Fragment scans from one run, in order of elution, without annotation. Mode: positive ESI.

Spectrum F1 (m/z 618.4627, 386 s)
pico 101.092 intens. 12
pico 115.108 intens. 75
pico 117.087 intens. 100
pico 173.152 intens. 69
pico 174.153 intens. 10
pico 175.131 intens. 74
pico 233.174 intens. 36
pico 291.217 intens. 15
pico 349.258 intens. 9
pico 540.008 intens. 15

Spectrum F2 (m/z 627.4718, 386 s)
pico 81.026 intens. 41
pico 115.108 intens. 69
pico 117.087 intens. 33
pico 173.152 intens. 100
pico 185.132 intens. 69
pico 214.154 intens. 79
pico 231.196 intens. 31
pico 233.173 intens. 16
pico 243.174 intens. 38
pico 272.198 intens. 21

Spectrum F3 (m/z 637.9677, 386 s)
pico 81.026 intens. 23
pico 115.107 intens. 65
pico 117.089 intens. 24
pico 173.153 intens. 69
pico 185.133 intens. 35
pico 214.155 intens. 84
pico 231.195 intens. 22
pico 243.175 intens. 53
pico 272.195 intens. 45
pico 637.972 intens. 100

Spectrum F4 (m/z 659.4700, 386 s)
pico 115.108 intens. 66
pico 173.151 intens. 58
pico 214.152 intens. 28
pico 243.175 intens. 29
pico 383.146 intens. 24
pico 439.208 intens. 31
pico 495.263 intens. 100
pico 551.330 intens. 84
pico 607.389 intens. 100
pico 608.393 intens. 24

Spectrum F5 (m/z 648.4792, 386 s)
pico 108.080 intens. 4
pico 115.107 intens. 20
pico 117.088 intens. 16
pico 173.152 intens. 16
pico 175.133 intens. 11
pico 233.174 intens. 6
pico 291.213 intens. 8
pico 337.105 intens. 100
pico 338.107 intens. 15
pico 646.418 intens. 10

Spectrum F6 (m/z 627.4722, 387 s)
pico 81.026 intens. 49
pico 115.108 intens. 72
pico 117.087 intens. 34
pico 173.152 intens. 100
pico 175.131 intens. 19
pico 185.133 intens. 79
pico 214.154 intens. 91
pico 231.193 intens. 37
pico 243.175 intens. 43
pico 272.198 intens. 26

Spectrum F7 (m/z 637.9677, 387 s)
pico 81.025 intens. 15
pico 115.108 intens. 46
pico 173.151 intens. 77
pico 185.133 intens. 32
pico 214.152 intens. 43
pico 231.193 intens. 23
pico 243.175 intens. 48
pico 272.198 intens. 32
pico 301.218 intens. 25
pico 637.969 intens. 100

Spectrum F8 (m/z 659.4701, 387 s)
pico 115.108 intens. 69
pico 117.086 intens. 39
pico 173.151 intens. 76
pico 214.154 intens. 45
pico 243.173 intens. 37
pico 439.203 intens. 25
pico 495.267 intens. 75
pico 551.326 intens. 92
pico 607.392 intens. 100
pico 608.396 intens. 23

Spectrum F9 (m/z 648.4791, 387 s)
pico 115.108 intens. 20
pico 117.087 intens. 19
pico 173.151 intens. 20
pico 175.133 intens. 10
pico 233.173 intens. 15
pico 291.219 intens. 5
pico 337.105 intens. 100
pico 338.109 intens. 17
pico 646.421 intens. 8
pico 646.922 intens. 10

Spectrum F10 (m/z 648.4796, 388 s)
pico 115.109 intens. 11
pico 117.087 intens. 14
pico 173.151 intens. 18
pico 175.131 intens. 18
pico 231.194 intens. 6
pico 233.171 intens. 13
pico 337.104 intens. 100
pico 338.109 intens. 9
pico 646.425 intens. 9
pico 646.921 intens. 5

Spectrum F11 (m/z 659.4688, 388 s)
pico 115.109 intens. 64
pico 173.153 intens. 100
pico 174.153 intens. 29
pico 214.151 intens. 51
pico 231.195 intens. 26
pico 243.176 intens. 43
pico 272.197 intens. 28
pico 495.267 intens. 72
pico 551.333 intens. 68
pico 607.393 intens. 63

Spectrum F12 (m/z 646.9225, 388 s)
pico 99.077 intens. 8
pico 115.107 intens. 18
pico 117.088 intens. 20
pico 173.154 intens. 23
pico 175.131 intens. 21
pico 231.194 intens. 7
pico 232.183 intens. 6
pico 233.175 intens. 13
pico 337.104 intens. 100
pico 338.110 intens. 14

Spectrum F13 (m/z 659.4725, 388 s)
pico 115.109 intens. 100
pico 117.086 intens. 46
pico 173.152 intens. 94
pico 175.132 intens. 27
pico 214.154 intens. 73
pico 243.177 intens. 40
pico 272.197 intens. 39
pico 495.268 intens. 48
pico 551.328 intens. 52
pico 607.392 intens. 60

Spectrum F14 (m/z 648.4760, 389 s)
pico 115.107 intens. 7
pico 117.087 intens. 13
pico 173.151 intens. 11
pico 174.149 intens. 4
pico 175.131 intens. 6
pico 233.175 intens. 8
pico 291.217 intens. 5
pico 337.104 intens. 100
pico 338.111 intens. 11
pico 646.424 intens. 6

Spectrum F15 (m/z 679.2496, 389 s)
pico 186.125 intens. 5
pico 247.829 intens. 13
pico 267.179 intens. 10
pico 337.104 intens. 47
pico 338.106 intens. 10
pico 365.136 intens. 100
pico 366.137 intens. 24
pico 389.246 intens. 7
pico 467.310 intens. 7
pico 496.327 intens. 7

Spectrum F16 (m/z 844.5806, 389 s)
pico 233.182 intens. 12
pico 337.109 intens. 11
pico 840.644 intens. 9
pico 841.550 intens. 9
pico 841.592 intens. 12
pico 841.910 intens. 33
pico 842.098 intens. 17
pico 842.248 intens. 19
pico 842.923 intens. 11
pico 844.581 intens. 100

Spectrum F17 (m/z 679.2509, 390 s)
pico 186.121 intens. 5
pico 233.179 intens. 5
pico 247.825 intens. 7
pico 337.104 intens. 46
pico 338.109 intens. 14
pico 365.136 intens. 100
pico 366.140 intens. 28
pico 367.141 intens. 4
pico 438.289 intens. 5
pico 496.327 intens. 5

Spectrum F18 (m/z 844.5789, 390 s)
pico 233.169 intens. 7
pico 273.184 intens. 4
pico 679.481 intens. 5
pico 841.577 intens. 8
pico 841.683 intens. 4
pico 841.903 intens. 6
pico 842.102 intens. 10
pico 842.251 intens. 6
pico 842.593 intens. 16
pico 844.579 intens. 100

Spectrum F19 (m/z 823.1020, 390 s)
pico 99.076 intens. 28
pico 108.081 intens. 45
pico 115.071 intens. 56
pico 117.088 intens. 100
pico 137.104 intens. 29
pico 175.132 intens. 70
pico 204.152 intens. 31
pico 233.175 intens. 48
pico 262.196 intens. 27
pico 291.216 intens. 45

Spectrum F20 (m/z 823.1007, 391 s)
pico 99.077 intens. 36
pico 108.080 intens. 66
pico 117.088 intens. 89
pico 137.104 intens. 27
pico 157.120 intens. 40
pico 175.132 intens. 75
pico 233.173 intens. 100
pico 262.196 intens. 30
pico 291.214 intens. 29
pico 349.258 intens. 25

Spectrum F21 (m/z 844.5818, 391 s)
pico 117.090 intens. 4
pico 621.420 intens. 4
pico 679.456 intens. 3
pico 840.675 intens. 4
pico 841.601 intens. 5
pico 841.927 intens. 5
pico 842.115 intens. 6
pico 842.268 intens. 3
pico 842.603 intens. 9
pico 844.580 intens. 100

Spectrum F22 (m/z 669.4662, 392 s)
pico 108.080 intens. 6
pico 115.107 intens. 4
pico 117.088 intens. 11
pico 137.105 intens. 7
pico 166.127 intens. 5
pico 215.147 intens. 6
pico 621.424 intens. 3
pico 667.500 intens. 5
pico 667.539 intens. 5
pico 669.466 intens. 100

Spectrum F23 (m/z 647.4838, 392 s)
pico 115.108 intens. 26
pico 117.087 intens. 27
pico 118.091 intens. 8
pico 173.152 intens. 16
pico 175.132 intens. 16
pico 231.193 intens. 7
pico 233.172 intens. 8
pico 337.106 intens. 100
pico 338.108 intens. 9
pico 349.263 intens. 4

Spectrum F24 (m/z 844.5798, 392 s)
pico 117.088 intens. 3
pico 175.131 intens. 2
pico 389.778 intens. 2
pico 679.463 intens. 2
pico 841.575 intens. 3
pico 841.910 intens. 5
pico 842.104 intens. 8
pico 842.256 intens. 3
pico 842.596 intens. 6
pico 844.581 intens. 100

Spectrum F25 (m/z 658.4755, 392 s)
pico 81.025 intens. 24
pico 115.108 intens. 52
pico 173.151 intens. 100
pico 185.134 intens. 39
pico 214.155 intens. 69
pico 231.192 intens. 38
pico 233.173 intens. 27
pico 243.175 intens. 40
pico 272.195 intens. 31
pico 551.329 intens. 27

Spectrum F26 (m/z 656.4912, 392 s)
pico 81.025 intens. 33
pico 115.109 intens. 100
pico 117.089 intens. 66
pico 173.152 intens. 89
pico 175.131 intens. 38
pico 185.134 intens. 58
pico 214.157 intens. 72
pico 231.195 intens. 52
pico 243.173 intens. 55
pico 338.111 intens. 37

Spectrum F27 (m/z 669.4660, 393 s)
pico 117.087 intens. 4
pico 137.104 intens. 3
pico 173.152 intens. 3
pico 175.133 intens. 3
pico 243.173 intens. 4
pico 301.217 intens. 3
pico 666.984 intens. 4
pico 667.491 intens. 5
pico 667.547 intens. 8
pico 669.465 intens. 100

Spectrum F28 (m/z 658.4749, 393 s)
pico 81.026 intens. 31
pico 115.108 intens. 59
pico 117.088 intens. 32
pico 173.152 intens. 100
pico 175.131 intens. 23
pico 185.133 intens. 57
pico 214.154 intens. 69
pico 231.193 intens. 38
pico 243.175 intens. 29
pico 272.198 intens. 24

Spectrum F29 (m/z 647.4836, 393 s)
pico 99.076 intens. 9
pico 115.071 intens. 8
pico 115.108 intens. 27
pico 117.088 intens. 49
pico 173.153 intens. 24
pico 174.143 intens. 9
pico 175.132 intens. 26
pico 233.173 intens. 16
pico 337.106 intens. 100
pico 338.108 intens. 13

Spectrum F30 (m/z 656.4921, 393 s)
pico 115.108 intens. 39
pico 117.087 intens. 26
pico 173.151 intens. 100
pico 175.131 intens. 19
pico 185.133 intens. 27
pico 214.153 intens. 63
pico 231.195 intens. 22
pico 243.173 intens. 19
pico 272.197 intens. 23
pico 371.241 intens. 18

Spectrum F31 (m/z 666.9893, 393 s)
pico 108.081 intens. 36
pico 117.088 intens. 66
pico 137.104 intens. 36
pico 166.126 intens. 35
pico 175.129 intens. 52
pico 233.171 intens. 42
pico 607.392 intens. 33
pico 663.452 intens. 33
pico 664.452 intens. 50
pico 666.987 intens. 100

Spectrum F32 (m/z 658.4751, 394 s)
pico 81.026 intens. 37
pico 115.107 intens. 67
pico 117.088 intens. 46
pico 173.151 intens. 99
pico 175.130 intens. 22
pico 185.132 intens. 64
pico 214.155 intens. 100
pico 231.195 intens. 38
pico 243.176 intens. 58
pico 272.197 intens. 21

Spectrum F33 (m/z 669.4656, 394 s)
pico 115.107 intens. 2
pico 117.089 intens. 2
pico 173.149 intens. 2
pico 185.133 intens. 2
pico 214.155 intens. 1
pico 231.195 intens. 1
pico 666.984 intens. 5
pico 667.486 intens. 3
pico 667.546 intens. 2
pico 669.466 intens. 100

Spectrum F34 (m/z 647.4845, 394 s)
pico 115.071 intens. 10
pico 115.108 intens. 58
pico 117.087 intens. 89
pico 118.091 intens. 9
pico 173.152 intens. 62
pico 175.132 intens. 86
pico 233.174 intens. 40
pico 291.217 intens. 25
pico 337.105 intens. 100
pico 338.105 intens. 17

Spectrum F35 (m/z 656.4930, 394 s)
pico 81.025 intens. 32
pico 115.108 intens. 85
pico 117.087 intens. 34
pico 173.152 intens. 100
pico 175.129 intens. 25
pico 185.132 intens. 61
pico 214.154 intens. 69
pico 231.195 intens. 35
pico 243.174 intens. 32
pico 272.198 intens. 34

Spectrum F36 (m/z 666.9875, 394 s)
pico 108.082 intens. 46
pico 115.109 intens. 42
pico 117.087 intens. 77
pico 173.153 intens. 53
pico 175.130 intens. 48
pico 214.153 intens. 94
pico 243.174 intens. 100
pico 607.400 intens. 41
pico 663.461 intens. 46
pico 666.988 intens. 94

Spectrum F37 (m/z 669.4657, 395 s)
pico 81.027 intens. 1
pico 115.107 intens. 2
pico 173.154 intens. 2
pico 214.156 intens. 2
pico 243.176 intens. 1
pico 272.196 intens. 1
pico 658.476 intens. 1
pico 666.988 intens. 5
pico 667.489 intens. 4
pico 669.465 intens. 100

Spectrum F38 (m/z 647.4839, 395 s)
pico 101.091 intens. 10
pico 115.071 intens. 9
pico 115.107 intens. 60
pico 117.087 intens. 100
pico 173.152 intens. 56
pico 175.131 intens. 56
pico 233.174 intens. 34
pico 291.214 intens. 11
pico 337.103 intens. 60
pico 338.107 intens. 11

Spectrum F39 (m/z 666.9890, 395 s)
pico 115.108 intens. 36
pico 117.086 intens. 40
pico 137.105 intens. 22
pico 173.152 intens. 39
pico 175.131 intens. 24
pico 214.153 intens. 27
pico 243.175 intens. 32
pico 272.197 intens. 36
pico 663.447 intens. 23
pico 666.989 intens. 100

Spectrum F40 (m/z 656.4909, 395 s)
pico 81.026 intens. 33
pico 115.108 intens. 46
pico 117.087 intens. 32
pico 173.151 intens. 100
pico 175.130 intens. 16
pico 185.133 intens. 53
pico 214.154 intens. 55
pico 231.195 intens. 20
pico 243.176 intens. 17
pico 272.196 intens. 22

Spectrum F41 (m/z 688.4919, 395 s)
pico 81.026 intens. 37
pico 115.108 intens. 100
pico 117.085 intens. 53
pico 173.153 intens. 91
pico 175.132 intens. 24
pico 185.132 intens. 26
pico 214.152 intens. 44
pico 243.179 intens. 34
pico 685.430 intens. 24
pico 686.797 intens. 37

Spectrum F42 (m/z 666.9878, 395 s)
pico 108.082 intens. 18
pico 115.110 intens. 35
pico 117.087 intens. 27
pico 173.152 intens. 57
pico 185.130 intens. 20
pico 214.155 intens. 33
pico 243.175 intens. 24
pico 272.198 intens. 22
pico 359.258 intens. 18
pico 666.988 intens. 100

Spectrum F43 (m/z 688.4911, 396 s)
pico 99.076 intens. 23
pico 108.080 intens. 32
pico 115.109 intens. 77
pico 117.087 intens. 37
pico 173.152 intens. 100
pico 214.155 intens. 40
pico 243.175 intens. 39
pico 272.193 intens. 32
pico 685.429 intens. 26
pico 686.799 intens. 67

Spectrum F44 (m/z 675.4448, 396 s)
pico 115.108 intens. 24
pico 117.087 intens. 31
pico 173.152 intens. 27
pico 175.133 intens. 29
pico 233.184 intens. 9
pico 337.103 intens. 39
pico 365.134 intens. 100
pico 366.144 intens. 11
pico 671.968 intens. 10
pico 675.443 intens. 10

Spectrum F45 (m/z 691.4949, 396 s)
pico 81.025 intens. 28
pico 108.081 intens. 31
pico 115.107 intens. 82
pico 117.087 intens. 28
pico 173.151 intens. 100
pico 175.132 intens. 30
pico 185.133 intens. 33
pico 214.155 intens. 54
pico 231.197 intens. 21
pico 243.175 intens. 45

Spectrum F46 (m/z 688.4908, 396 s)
pico 115.108 intens. 99
pico 116.112 intens. 31
pico 117.087 intens. 48
pico 173.151 intens. 100
pico 175.130 intens. 29
pico 214.155 intens. 50
pico 231.192 intens. 32
pico 243.173 intens. 25
pico 272.197 intens. 34
pico 686.804 intens. 26

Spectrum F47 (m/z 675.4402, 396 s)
pico 115.108 intens. 44
pico 117.088 intens. 76
pico 173.151 intens. 53
pico 175.131 intens. 31
pico 231.192 intens. 15
pico 233.172 intens. 32
pico 337.102 intens. 59
pico 365.136 intens. 100
pico 671.471 intens. 20
pico 675.447 intens. 28

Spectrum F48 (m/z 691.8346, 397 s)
pico 108.081 intens. 24
pico 115.108 intens. 84
pico 117.086 intens. 48
pico 173.152 intens. 100
pico 177.117 intens. 26
pico 185.132 intens. 44
pico 214.153 intens. 57
pico 231.194 intens. 39
pico 243.175 intens. 34
pico 272.192 intens. 23

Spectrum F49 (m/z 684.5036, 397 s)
pico 81.027 intens. 31
pico 115.108 intens. 74
pico 117.085 intens. 76
pico 137.102 intens. 32
pico 166.126 intens. 37
pico 173.151 intens. 100
pico 175.132 intens. 71
pico 214.157 intens. 42
pico 231.192 intens. 43
pico 365.136 intens. 34

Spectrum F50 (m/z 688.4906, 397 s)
pico 115.108 intens. 69
pico 117.087 intens. 32
pico 173.151 intens. 100
pico 174.155 intens. 19
pico 175.128 intens. 19
pico 185.131 intens. 29
pico 214.153 intens. 48
pico 231.197 intens. 25
pico 272.197 intens. 21
pico 686.442 intens. 19

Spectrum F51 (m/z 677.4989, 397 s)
pico 115.108 intens. 23
pico 117.087 intens. 25
pico 173.153 intens. 29
pico 175.130 intens. 18
pico 233.175 intens. 9
pico 337.105 intens. 48
pico 365.136 intens. 100
pico 366.138 intens. 26
pico 675.447 intens. 21
pico 675.956 intens. 11

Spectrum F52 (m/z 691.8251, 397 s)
pico 115.070 intens. 28
pico 115.108 intens. 89
pico 117.086 intens. 36
pico 173.152 intens. 100
pico 185.131 intens. 28
pico 206.140 intens. 32
pico 214.154 intens. 66
pico 233.174 intens. 29
pico 243.176 intens. 77
pico 272.196 intens. 45

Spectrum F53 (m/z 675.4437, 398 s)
pico 101.090 intens. 13
pico 115.109 intens. 32
pico 117.086 intens. 38
pico 145.120 intens. 9
pico 173.150 intens. 53
pico 175.130 intens. 29
pico 233.174 intens. 32
pico 337.103 intens. 48
pico 365.138 intens. 100
pico 366.136 intens. 11

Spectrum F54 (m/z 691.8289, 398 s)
pico 81.026 intens. 26
pico 101.091 intens. 29
pico 115.107 intens. 63
pico 117.087 intens. 52
pico 173.151 intens. 100
pico 175.129 intens. 22
pico 185.135 intens. 34
pico 214.154 intens. 34
pico 233.175 intens. 23
pico 243.174 intens. 64

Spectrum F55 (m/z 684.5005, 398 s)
pico 108.081 intens. 52
pico 115.107 intens. 34
pico 117.087 intens. 92
pico 137.106 intens. 52
pico 173.153 intens. 84
pico 175.132 intens. 100
pico 214.155 intens. 40
pico 231.196 intens. 34
pico 233.172 intens. 38
pico 243.174 intens. 32

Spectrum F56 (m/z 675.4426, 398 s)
pico 115.108 intens. 26
pico 117.087 intens. 35
pico 173.151 intens. 35
pico 175.131 intens. 20
pico 233.176 intens. 24
pico 291.217 intens. 12
pico 337.107 intens. 40
pico 365.137 intens. 100
pico 366.142 intens. 13
pico 675.440 intens. 11

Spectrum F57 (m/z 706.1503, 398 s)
pico 115.072 intens. 5
pico 115.104 intens. 5
pico 117.086 intens. 8
pico 233.176 intens. 5
pico 365.137 intens. 100
pico 366.140 intens. 16
pico 686.441 intens. 15
pico 687.429 intens. 5
pico 687.941 intens. 9
pico 706.153 intens. 57

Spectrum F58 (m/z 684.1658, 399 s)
pico 108.082 intens. 24
pico 115.072 intens. 30
pico 115.108 intens. 37
pico 117.087 intens. 100
pico 137.104 intens. 39
pico 166.123 intens. 23
pico 173.153 intens. 42
pico 175.130 intens. 74
pico 233.175 intens. 37
pico 337.107 intens. 25

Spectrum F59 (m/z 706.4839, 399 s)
pico 99.077 intens. 5
pico 117.086 intens. 11
pico 175.129 intens. 10
pico 247.837 intens. 6
pico 283.261 intens. 6
pico 365.135 intens. 100
pico 366.141 intens. 22
pico 407.308 intens. 7
pico 686.936 intens. 6
pico 706.485 intens. 57

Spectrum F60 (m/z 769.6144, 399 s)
pico 99.076 intens. 6
pico 115.071 intens. 9
pico 117.088 intens. 5
pico 166.129 intens. 9
pico 234.836 intens. 6
pico 309.274 intens. 5
pico 365.151 intens. 5
pico 505.330 intens. 5
pico 767.605 intens. 11
pico 769.616 intens. 100

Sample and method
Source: Homo sapiens
Instrument: maXis
Run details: material: skin; clinical group: healthy
Study: DrugMetabolism
